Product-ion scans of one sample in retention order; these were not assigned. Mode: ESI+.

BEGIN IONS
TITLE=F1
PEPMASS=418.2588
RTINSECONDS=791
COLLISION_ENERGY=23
228.970 100
114.000 65
348.267 61
END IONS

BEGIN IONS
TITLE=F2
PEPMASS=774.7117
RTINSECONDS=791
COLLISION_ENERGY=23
184.073 100
228.966 15
369.353 13
524.585 8
654.368 8
696.890 7
488.483 7
572.444 7
547.958 6
176.167 6
233.876 6
119.963 6
172.196 6
241.757 5
END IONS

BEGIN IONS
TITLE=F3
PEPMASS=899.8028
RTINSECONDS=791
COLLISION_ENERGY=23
899.802 100
602.521 20
601.516 18
600.506 17
599.502 9
603.534 6
604.536 3
629.546 3
615.534 2
882.760 2
598.584 2
612.596 2
377.294 1
265.254 1
END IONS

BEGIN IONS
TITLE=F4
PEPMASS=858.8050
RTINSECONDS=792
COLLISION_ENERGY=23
102.128 100
228.968 44
307.327 33
561.814 30
596.082 28
END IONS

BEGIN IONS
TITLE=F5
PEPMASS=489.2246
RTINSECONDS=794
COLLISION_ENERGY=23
489.225 100
433.251 2
377.189 2
228.970 2
228.958 1
82.021 1
153.044 1
166.919 1
END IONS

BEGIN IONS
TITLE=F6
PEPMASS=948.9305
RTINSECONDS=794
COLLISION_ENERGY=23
102.128 100
END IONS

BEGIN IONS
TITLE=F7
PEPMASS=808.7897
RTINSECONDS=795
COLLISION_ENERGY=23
102.128 100
202.090 95
228.962 84
184.073 69
211.851 56
533.492 53
394.257 50
END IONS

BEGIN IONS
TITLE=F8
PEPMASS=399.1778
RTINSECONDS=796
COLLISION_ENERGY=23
399.178 100
134.118 1
381.356 1
116.107 1
380.353 1
END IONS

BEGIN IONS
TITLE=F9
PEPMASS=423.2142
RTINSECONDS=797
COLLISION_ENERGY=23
423.214 100
89.060 2
228.963 1
256.228 1
182.060 1
END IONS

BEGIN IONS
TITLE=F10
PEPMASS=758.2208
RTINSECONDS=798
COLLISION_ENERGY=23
299.061 100
429.089 75
503.108 72
281.051 58
355.069 56
415.038 55
359.028 36
221.084 30
225.043 19
149.045 15
239.095 14
184.074 13
167.056 13
341.019 11
END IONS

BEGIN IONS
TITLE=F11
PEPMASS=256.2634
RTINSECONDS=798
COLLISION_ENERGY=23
256.263 100
END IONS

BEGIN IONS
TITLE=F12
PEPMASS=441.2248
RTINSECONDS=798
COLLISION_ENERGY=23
441.224 100
441.298 6
END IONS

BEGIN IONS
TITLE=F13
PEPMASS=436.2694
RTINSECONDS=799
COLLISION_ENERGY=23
201.001 100
348.325 90
103.139 89
82.975 82
212.944 80
100.101 76
END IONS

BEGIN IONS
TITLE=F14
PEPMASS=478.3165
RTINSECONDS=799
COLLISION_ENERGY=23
228.969 100
202.089 93
467.140 65
57.064 59
102.123 57
52.045 54
121.938 53
295.806 53
END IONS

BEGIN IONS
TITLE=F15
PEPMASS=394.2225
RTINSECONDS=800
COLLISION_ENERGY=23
215.904 100
125.835 93
147.856 86
90.061 82
153.851 78
192.822 75
END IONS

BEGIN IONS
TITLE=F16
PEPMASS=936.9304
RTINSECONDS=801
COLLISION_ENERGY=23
102.128 100
END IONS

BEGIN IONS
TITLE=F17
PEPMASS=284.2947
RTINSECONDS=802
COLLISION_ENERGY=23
284.294 100
END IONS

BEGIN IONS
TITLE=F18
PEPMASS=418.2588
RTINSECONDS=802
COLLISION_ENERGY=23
228.970 100
228.959 84
84.893 83
347.248 80
336.047 80
95.006 75
80.019 73
END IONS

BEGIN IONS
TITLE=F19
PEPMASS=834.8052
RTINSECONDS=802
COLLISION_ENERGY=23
355.070 100
357.069 80
356.071 80
747.490 61
102.128 60
228.968 53
299.061 31
221.085 28
677.285 24
379.368 23
177.061 22
516.076 21
END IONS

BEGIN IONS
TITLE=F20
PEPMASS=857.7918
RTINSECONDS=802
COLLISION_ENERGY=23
857.792 100
107.967 1
522.174 1
106.961 1
END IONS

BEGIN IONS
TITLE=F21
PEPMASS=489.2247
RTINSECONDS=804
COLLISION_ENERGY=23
489.225 100
202.078 5
377.188 3
433.252 1
228.963 1
331.780 1
212.975 1
416.930 1
133.072 1
61.928 1
203.084 1
END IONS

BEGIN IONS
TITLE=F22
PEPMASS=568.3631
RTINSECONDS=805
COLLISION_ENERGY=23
202.078 100
483.271 84
65.992 28
484.275 22
241.785 19
88.935 18
91.938 17
END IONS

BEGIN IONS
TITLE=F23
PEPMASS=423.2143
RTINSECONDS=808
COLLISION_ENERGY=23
423.214 100
89.060 1
337.700 1
85.118 1
96.997 1
113.043 1
129.006 1
END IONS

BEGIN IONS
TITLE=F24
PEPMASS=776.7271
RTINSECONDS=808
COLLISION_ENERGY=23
369.352 100
184.073 73
228.972 51
591.536 40
228.959 27
183.106 26
569.546 25
390.828 24
END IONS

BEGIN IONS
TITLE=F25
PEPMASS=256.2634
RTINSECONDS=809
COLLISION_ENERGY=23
256.263 100
END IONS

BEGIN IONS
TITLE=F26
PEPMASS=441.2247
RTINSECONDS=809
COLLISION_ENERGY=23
441.224 100
441.298 6
END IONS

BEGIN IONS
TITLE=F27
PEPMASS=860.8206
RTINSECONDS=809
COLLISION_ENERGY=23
102.128 100
228.968 20
202.090 18
122.948 11
113.103 11
718.139 10
527.009 10
192.202 10
553.529 10
553.581 10
454.908 10
610.204 9
END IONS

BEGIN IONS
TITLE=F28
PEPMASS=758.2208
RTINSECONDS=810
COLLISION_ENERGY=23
299.062 100
429.089 68
503.108 57
355.070 54
281.051 50
415.037 37
359.028 32
239.095 20
221.085 16
341.019 12
167.056 10
295.104 9
228.972 9
225.043 9
END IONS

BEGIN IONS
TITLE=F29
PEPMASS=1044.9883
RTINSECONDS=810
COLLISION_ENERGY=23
125.887 100
683.328 98
228.967 94
1035.417 93
357.661 93
1035.196 93
537.774 91
206.123 90
116.118 89
131.869 89
252.896 88
236.187 78
END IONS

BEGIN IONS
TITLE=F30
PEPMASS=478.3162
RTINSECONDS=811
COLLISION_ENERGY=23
202.090 100
73.569 60
57.173 56
54.688 54
76.780 52
54.572 51
64.624 48
68.986 48
111.434 46
79.920 46
100.443 45
83.395 44
END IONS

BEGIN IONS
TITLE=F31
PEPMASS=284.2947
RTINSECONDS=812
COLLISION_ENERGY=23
284.294 100
END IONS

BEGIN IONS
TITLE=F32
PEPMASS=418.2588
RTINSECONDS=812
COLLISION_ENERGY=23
228.969 100
418.259 64
227.999 61
264.021 57
170.150 57
369.228 57
323.303 57
166.842 56
342.355 53
167.873 51
END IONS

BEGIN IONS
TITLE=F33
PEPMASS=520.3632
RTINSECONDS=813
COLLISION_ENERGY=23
221.078 100
199.152 99
171.960 94
312.252 89
348.713 89
63.967 88
120.005 83
END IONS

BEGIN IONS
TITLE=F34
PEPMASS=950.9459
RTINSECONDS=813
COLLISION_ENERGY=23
102.128 100
202.089 4
END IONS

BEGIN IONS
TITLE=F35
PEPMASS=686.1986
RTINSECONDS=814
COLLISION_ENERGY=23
431.087 100
429.089 34
430.090 32
357.068 31
361.027 20
355.071 19
360.029 19
359.029 18
356.070 16
686.199 14
221.084 13
643.590 12
225.044 8
343.016 8
END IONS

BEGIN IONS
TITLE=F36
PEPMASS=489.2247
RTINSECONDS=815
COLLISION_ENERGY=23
489.225 100
377.188 2
433.250 1
228.969 1
324.366 1
164.091 1
58.009 1
375.307 1
247.995 1
202.149 1
END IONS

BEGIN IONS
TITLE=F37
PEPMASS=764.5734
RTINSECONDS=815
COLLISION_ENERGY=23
102.128 100
663.452 29
607.390 14
551.329 5
85.101 5
202.089 5
395.668 3
491.374 3
255.996 3
END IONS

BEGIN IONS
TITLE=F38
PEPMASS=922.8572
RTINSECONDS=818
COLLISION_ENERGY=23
623.575 100
649.591 27
367.336 14
201.164 10
102.128 7
215.179 6
161.133 6
635.591 5
228.961 5
541.498 5
624.581 4
461.436 4
257.227 4
217.195 4
END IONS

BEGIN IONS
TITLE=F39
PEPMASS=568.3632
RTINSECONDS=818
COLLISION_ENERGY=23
483.270 100
202.090 43
291.167 24
74.907 22
END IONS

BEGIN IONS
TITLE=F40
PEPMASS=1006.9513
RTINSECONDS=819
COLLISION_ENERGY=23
202.078 100
874.056 18
441.873 17
263.080 17
235.813 17
203.087 17
555.620 16
END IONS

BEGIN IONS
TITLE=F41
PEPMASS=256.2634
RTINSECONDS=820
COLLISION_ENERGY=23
256.263 100
END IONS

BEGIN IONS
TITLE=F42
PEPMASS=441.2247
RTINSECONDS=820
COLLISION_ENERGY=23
441.225 100
202.078 2
END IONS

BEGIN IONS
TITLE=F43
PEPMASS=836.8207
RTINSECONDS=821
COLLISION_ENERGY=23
102.128 100
202.078 64
357.068 25
359.069 13
592.094 13
563.500 12
104.135 12
624.116 12
203.845 11
684.090 11
410.449 11
162.967 10
109.956 10
703.906 10
END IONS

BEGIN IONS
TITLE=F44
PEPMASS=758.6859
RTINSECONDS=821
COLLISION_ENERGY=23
758.686 100
389.339 10
299.062 8
390.342 7
429.089 5
503.107 4
355.070 3
281.051 3
415.037 3
359.029 2
221.084 2
202.078 2
239.095 1
300.062 1
END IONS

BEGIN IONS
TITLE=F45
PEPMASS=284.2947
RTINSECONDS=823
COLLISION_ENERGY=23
284.295 100
END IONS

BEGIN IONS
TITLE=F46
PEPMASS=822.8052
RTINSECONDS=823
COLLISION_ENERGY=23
523.472 100
549.487 68
553.232 60
228.972 55
541.635 48
228.960 45
199.868 44
END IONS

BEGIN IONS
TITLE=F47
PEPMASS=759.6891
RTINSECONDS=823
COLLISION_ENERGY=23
759.691 100
299.062 17
281.051 12
300.062 11
504.107 11
430.089 11
355.070 10
429.089 9
390.343 8
184.074 7
416.038 7
149.045 6
359.029 6
503.108 6
END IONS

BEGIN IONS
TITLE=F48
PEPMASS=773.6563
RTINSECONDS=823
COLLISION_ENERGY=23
184.073 100
773.656 36
394.879 24
92.118 22
259.873 22
504.816 22
114.846 22
416.678 21
271.728 20
89.899 20
599.708 19
120.098 19
END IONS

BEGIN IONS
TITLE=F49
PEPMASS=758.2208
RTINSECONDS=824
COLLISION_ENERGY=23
389.339 100
299.062 44
429.089 28
503.108 26
281.051 23
415.036 22
355.070 20
390.343 18
359.029 13
221.084 10
239.095 7
184.074 6
369.351 6
149.045 5
END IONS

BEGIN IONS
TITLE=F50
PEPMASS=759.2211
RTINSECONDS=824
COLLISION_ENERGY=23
389.339 100
299.062 95
390.342 93
300.062 59
504.108 52
430.090 46
281.051 46
416.036 45
415.036 40
356.071 39
429.089 38
355.070 37
359.029 34
184.073 34
END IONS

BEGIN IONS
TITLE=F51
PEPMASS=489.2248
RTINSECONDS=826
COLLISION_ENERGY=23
489.225 100
377.189 2
433.251 1
202.090 1
228.971 1
52.071 1
418.995 1
241.745 1
228.958 1
355.827 1
END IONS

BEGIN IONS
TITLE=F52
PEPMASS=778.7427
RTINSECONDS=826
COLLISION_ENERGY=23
228.962 100
503.029 66
184.073 61
208.096 56
305.943 51
224.166 50
91.987 49
END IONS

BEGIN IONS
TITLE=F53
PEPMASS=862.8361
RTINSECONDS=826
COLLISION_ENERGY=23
102.128 100
228.966 42
402.712 17
849.127 16
133.867 16
END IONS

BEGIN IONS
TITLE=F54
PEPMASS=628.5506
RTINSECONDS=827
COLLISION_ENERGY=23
386.139 100
475.948 99
228.958 88
287.230 88
531.436 87
109.034 86
301.293 83
98.106 83
470.305 83
166.116 76
161.175 75
END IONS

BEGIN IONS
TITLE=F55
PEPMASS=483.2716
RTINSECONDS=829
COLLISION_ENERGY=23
399.178 100
107.967 35
133.086 34
467.358 24
228.963 20
177.113 18
171.794 13
229.218 13
58.915 12
64.995 12
333.181 11
409.139 11
END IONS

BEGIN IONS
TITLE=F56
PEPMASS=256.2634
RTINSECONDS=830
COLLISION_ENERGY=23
256.263 100
END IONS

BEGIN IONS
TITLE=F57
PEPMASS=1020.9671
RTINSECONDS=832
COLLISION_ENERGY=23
228.968 100
202.090 74
332.165 44
964.545 43
END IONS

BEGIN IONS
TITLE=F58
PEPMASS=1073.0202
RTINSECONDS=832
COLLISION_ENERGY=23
758.989 100
880.511 97
291.080 97
279.108 94
END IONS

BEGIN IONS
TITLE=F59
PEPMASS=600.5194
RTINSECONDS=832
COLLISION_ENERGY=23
465.341 100
205.230 96
298.190 95
251.942 92
358.798 90
340.142 89
81.956 88
108.981 84
534.688 80
END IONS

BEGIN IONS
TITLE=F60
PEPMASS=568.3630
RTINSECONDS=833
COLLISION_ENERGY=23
483.272 100
437.125 32
484.279 30
505.118 30
60.993 27
430.838 26
END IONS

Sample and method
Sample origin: Homo sapiens
Mass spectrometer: Thermo Orbitrap Exploris 240
Preparation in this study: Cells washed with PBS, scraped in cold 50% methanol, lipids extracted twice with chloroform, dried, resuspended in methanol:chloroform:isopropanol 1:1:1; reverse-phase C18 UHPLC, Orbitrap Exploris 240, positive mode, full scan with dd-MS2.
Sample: treatment: HCMV infection (TB40/E-GFP); material: cultured fibroblast cells; time: 48 hours post infection; strain: HFF-hTERT fibroblasts; chromatography: Reversed phase; Phenomenex Kinetex C18 (100 x 2.1mm,2.6um)
Title: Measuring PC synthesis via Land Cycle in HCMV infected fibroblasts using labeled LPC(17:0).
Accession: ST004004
